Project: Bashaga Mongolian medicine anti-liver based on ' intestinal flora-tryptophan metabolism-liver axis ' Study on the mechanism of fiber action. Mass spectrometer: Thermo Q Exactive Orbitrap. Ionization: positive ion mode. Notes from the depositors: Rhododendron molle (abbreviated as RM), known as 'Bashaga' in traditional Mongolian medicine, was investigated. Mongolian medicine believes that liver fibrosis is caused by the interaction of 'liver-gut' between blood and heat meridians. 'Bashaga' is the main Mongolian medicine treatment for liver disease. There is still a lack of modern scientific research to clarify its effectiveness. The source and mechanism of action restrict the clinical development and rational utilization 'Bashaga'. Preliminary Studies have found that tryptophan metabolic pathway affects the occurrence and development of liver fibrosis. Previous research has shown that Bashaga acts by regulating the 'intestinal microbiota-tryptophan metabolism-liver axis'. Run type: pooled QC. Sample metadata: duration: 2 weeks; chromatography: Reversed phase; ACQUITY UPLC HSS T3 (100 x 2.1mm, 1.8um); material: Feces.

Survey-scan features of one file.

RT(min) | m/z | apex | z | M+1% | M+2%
3.68 | 473.2904 | 2.8e5 | - | - | -
3.68 | 505.3158 | 2.6e5 | - | - | -
3.68 | 217.1591 | 2.5e5 | - | - | -
3.68 | 455.2797 | 2.5e5 | - | - | -
3.68 | 201.1277 | 2.5e5 | - | - | -
3.68 | 337.2012 | 2.5e5 | - | - | -
3.68 | 500.3583 | 2.4e5 | - | - | -
3.68 | 295.1908 | 2.2e5 | - | - | -
3.68 | 173.0965 | 2.0e5 | - | - | -
3.72 | 345.1701 | 1.5e6 | - | - | -
3.72 | 327.2169 | 1.4e6 | - | - | -
3.72 | 480.3175 | 1.2e6 | - | - | -
3.72 | 163.0756 | 1.2e6 | - | - | -
3.72 | 517.3289 | 1.0e6 | 1 | 34 | -
3.72 | 269.2115 | 9.7e5 | - | - | -
3.72 | 359.2696 | 9.4e5 | - | - | -
3.72 | 419.2912 | 8.8e5 | - | - | -
3.72 | 541.3494 | 6.4e5 | - | - | -
3.72 | 326.1965 | 6.1e5 | - | - | -
3.72 | 325.2739 | 5.6e5 | - | - | -
3.72 | 186.2220 | 5.3e5 | - | - | -
3.72 | 363.1801 | 4.9e5 | - | - | -
3.72 | 379.2119 | 3.3e5 | - | - | -
3.72 | 363.3110 | 2.8e5 | - | - | -
3.72 | 419.2431 | 2.4e5 | - | - | -
3.75 | 222.1127 | 1.5e6 | - | - | -
3.75 | 602.2234 | 3.9e5 | - | - | -
3.75 | 343.1181 | 2.3e5 | - | - | -
3.79 | 315.1229 | 2.1e6 | - | - | -
3.79 | 246.2431 | 2.0e6 | - | - | -
3.79 | 110.5223 | 1.2e6 | - | - | -
3.79 | 239.1281 | 7.8e5 | - | - | -
3.79 | 221.1176 | 4.0e5 | - | - | -
3.79 | 203.1069 | 3.5e5 | - | - | -
3.79 | 607.3127 | 3.4e5 | - | - | -
3.79 | 122.0604 | 2.3e5 | - | - | -
3.83 | 146.0603 | 2.2e6 | - | - | -
3.83 | 405.2640 | 1.5e6 | 1 | 25 | -
3.83 | 387.2533 | 1.5e6 | 1 | 21 | -
3.83 | 432.2419 | 1.2e6 | 1 | 29 | -
3.83 | 252.1233 | 1.2e6 | - | - | -
3.83 | 339.2534 | 8.9e5 | - | - | -
3.83 | 211.0968 | 8.7e5 | - | - | -
3.83 | 335.2220 | 8.2e5 | - | - | -
3.83 | 353.2327 | 7.7e5 | - | - | -
3.83 | 411.2363 | 7.5e5 | - | - | -
3.83 | 369.2425 | 7.5e5 | 1 | 23 | -
3.83 | 255.0655 | 7.0e5 | - | - | -
3.83 | 635.3081 | 6.4e5 | - | - | -
3.83 | 351.2322 | 6.0e5 | - | - | -
3.83 | 403.3533 | 5.4e5 | - | - | -
3.83 | 346.1651 | 5.3e5 | - | - | -
3.83 | 405.1908 | 4.6e5 | - | - | -
3.83 | 267.1958 | 4.5e5 | - | - | -
3.83 | 393.2268 | 4.1e5 | - | - | -
3.83 | 391.2102 | 4.0e5 | - | - | -
3.83 | 475.3424 | 3.9e5 | - | - | -
3.83 | 414.3061 | 3.7e5 | - | - | -
3.83 | 487.3051 | 3.2e5 | - | - | -
3.83 | 345.3003 | 2.8e5 | - | - | -
3.83 | 114.0739 | 2.7e5 | - | - | -
3.83 | 309.2793 | 2.1e5 | - | - | -
3.83 | 407.2937 | 1.7e5 | - | - | -
3.83 | 189.1641 | 1.5e5 | - | - | -
3.86 | 139.0181 | 1.5e6 | - | - | -
3.86 | 412.3059 | 1.5e6 | - | - | -
3.86 | 298.0739 | 1.4e6 | - | - | -
3.86 | 609.3281 | 1.2e6 | 1 | 37 | -
3.86 | 447.3111 | 7.1e5 | - | - | -
3.86 | 406.3797 | 6.7e5 | - | - | -
3.86 | 359.2582 | 6.4e5 | - | - | -
3.86 | 427.3211 | 6.2e5 | - | - | -
3.86 | 123.0408 | 6.2e5 | - | - | -
3.86 | 425.2515 | 6.0e5 | - | - | -
3.86 | 139.1120 | 5.5e5 | - | - | -
3.86 | 471.3106 | 5.2e5 | 1 | 30 | -
3.86 | 375.2170 | 4.7e5 | - | - | -
3.86 | 441.3000 | 4.0e5 | - | - | -
3.86 | 461.3266 | 3.8e5 | - | - | -
3.86 | 409.3104 | 3.7e5 | - | - | -
3.86 | 430.3022 | 3.4e5 | - | - | -
3.86 | 503.3368 | 3.2e5 | - | - | -
3.86 | 439.2846 | 2.5e5 | - | - | -
3.86 | 445.3316 | 2.4e5 | - | - | -
3.86 | 167.9988 | 1.6e5 | - | - | -
3.90 | 351.2532 | 2.1e6 | - | - | -
3.90 | 190.0502 | 1.2e6 | - | - | -
3.90 | 239.1644 | 1.1e6 | - | - | -
3.90 | 333.2426 | 9.0e5 | - | - | -
3.90 | 440.1943 | 8.3e5 | - | - | -
3.90 | 241.1432 | 4.7e5 | - | - | -
3.90 | 341.2479 | 4.5e5 | - | - | -
3.90 | 414.2315 | 3.3e5 | - | - | -
3.90 | 375.1806 | 2.9e5 | - | - | -
3.90 | 112.5200 | 2.4e5 | - | - | -
3.90 | 505.3528 | 1.9e5 | - | - | -
3.93 | 455.3157 | 1.5e6 | - | - | -
3.93 | 193.0864 | 1.3e6 | - | - | -
3.93 | 613.3592 | 1.3e6 | 1 | 17 | -
3.93 | 879.3800 | 8.1e5 | - | - | -
